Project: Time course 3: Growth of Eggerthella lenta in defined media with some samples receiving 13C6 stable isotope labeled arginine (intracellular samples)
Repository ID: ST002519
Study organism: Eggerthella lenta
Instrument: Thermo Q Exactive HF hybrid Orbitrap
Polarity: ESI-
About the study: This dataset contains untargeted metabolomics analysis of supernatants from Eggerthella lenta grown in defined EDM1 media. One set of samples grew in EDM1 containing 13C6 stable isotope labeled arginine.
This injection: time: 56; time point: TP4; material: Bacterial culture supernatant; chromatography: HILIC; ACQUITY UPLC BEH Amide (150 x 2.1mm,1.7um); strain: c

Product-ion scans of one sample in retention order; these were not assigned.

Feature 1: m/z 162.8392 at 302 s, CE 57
LARGE: 162.8392. SMALL: 61.9882; 66.0097.

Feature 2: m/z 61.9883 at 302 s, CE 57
LARGE: 61.9883.

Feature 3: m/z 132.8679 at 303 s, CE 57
LARGE: 132.8678. SMALL: 97.0843.

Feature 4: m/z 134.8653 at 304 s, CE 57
LARGE: 134.8654. SMALL: 105.0853.

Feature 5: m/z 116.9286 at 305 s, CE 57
LARGE: 116.9286; 73.0295; 99.9259. SMALL: 99.0088; 100.9258.

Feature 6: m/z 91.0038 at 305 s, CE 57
LARGE: 70.7827; 69.2491; 56.5521.

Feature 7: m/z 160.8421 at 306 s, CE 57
LARGE: 160.8422. SMALL: 61.9882; 116.9290; 130.9687; 104.9126.

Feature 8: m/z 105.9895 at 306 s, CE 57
LARGE: 59.9964; 105.9894.

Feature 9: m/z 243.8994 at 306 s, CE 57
LARGE: 61.9883; 243.9000; 197.9065. SMALL: 89.9260; 103.9205; 215.9197.

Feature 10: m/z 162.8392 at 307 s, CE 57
LARGE: 162.8392. SMALL: 61.9883; 123.9463; 83.9852; 158.8205; 120.0439.

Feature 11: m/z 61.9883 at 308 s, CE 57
LARGE: 61.9883.

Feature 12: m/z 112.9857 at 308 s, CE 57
LARGE: 68.9958. SMALL: 112.9854.

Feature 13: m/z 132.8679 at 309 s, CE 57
LARGE: 132.8679. SMALL: 132.8970; 132.8437.

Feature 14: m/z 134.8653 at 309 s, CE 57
LARGE: 134.8654. SMALL: 115.1500.

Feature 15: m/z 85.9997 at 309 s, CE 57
LARGE: 63.9670; 67.5341; 52.0037.

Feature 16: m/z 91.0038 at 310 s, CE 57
LARGE: 54.7664; 79.7333; 80.0780; 67.1021.

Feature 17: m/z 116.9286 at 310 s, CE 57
LARGE: 73.0295; 116.9286; 99.9259. SMALL: 99.0089.

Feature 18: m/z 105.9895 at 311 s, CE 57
LARGE: 59.9964; 105.9893.

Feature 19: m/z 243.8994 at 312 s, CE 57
LARGE: 61.9883; 243.9007; 197.9073. SMALL: 103.9202; 151.9136.

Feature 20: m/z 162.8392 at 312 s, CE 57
LARGE: 162.8391. SMALL: 61.9883; 65.9906.

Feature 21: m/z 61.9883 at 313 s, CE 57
LARGE: 61.9883.

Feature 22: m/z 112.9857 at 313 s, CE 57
LARGE: 68.9958. SMALL: 112.9855.

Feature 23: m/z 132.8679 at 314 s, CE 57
LARGE: 132.8679. SMALL: 104.9080; 82.9110.

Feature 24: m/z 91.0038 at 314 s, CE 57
LARGE: 50.0902; 60.1918.

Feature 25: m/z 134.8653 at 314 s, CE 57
LARGE: 134.8654. SMALL: 82.9623; 72.0408.

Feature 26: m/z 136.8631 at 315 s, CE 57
LARGE: 136.8628. SMALL: 93.0459; 92.9200; 108.8999; 93.0347.

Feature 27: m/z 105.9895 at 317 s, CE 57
LARGE: 59.9964; 105.9895. SMALL: 77.0280; 55.0438; 61.9883.

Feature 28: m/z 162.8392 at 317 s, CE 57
LARGE: 162.8392. SMALL: 61.9883; 72.7090; 85.5642.

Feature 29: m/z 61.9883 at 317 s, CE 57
LARGE: 61.9883.

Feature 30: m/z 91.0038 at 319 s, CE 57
LARGE: 61.9582; 57.0420; 51.9105; 50.0593; 74.0046; 62.9402; 63.0713; 67.9194.
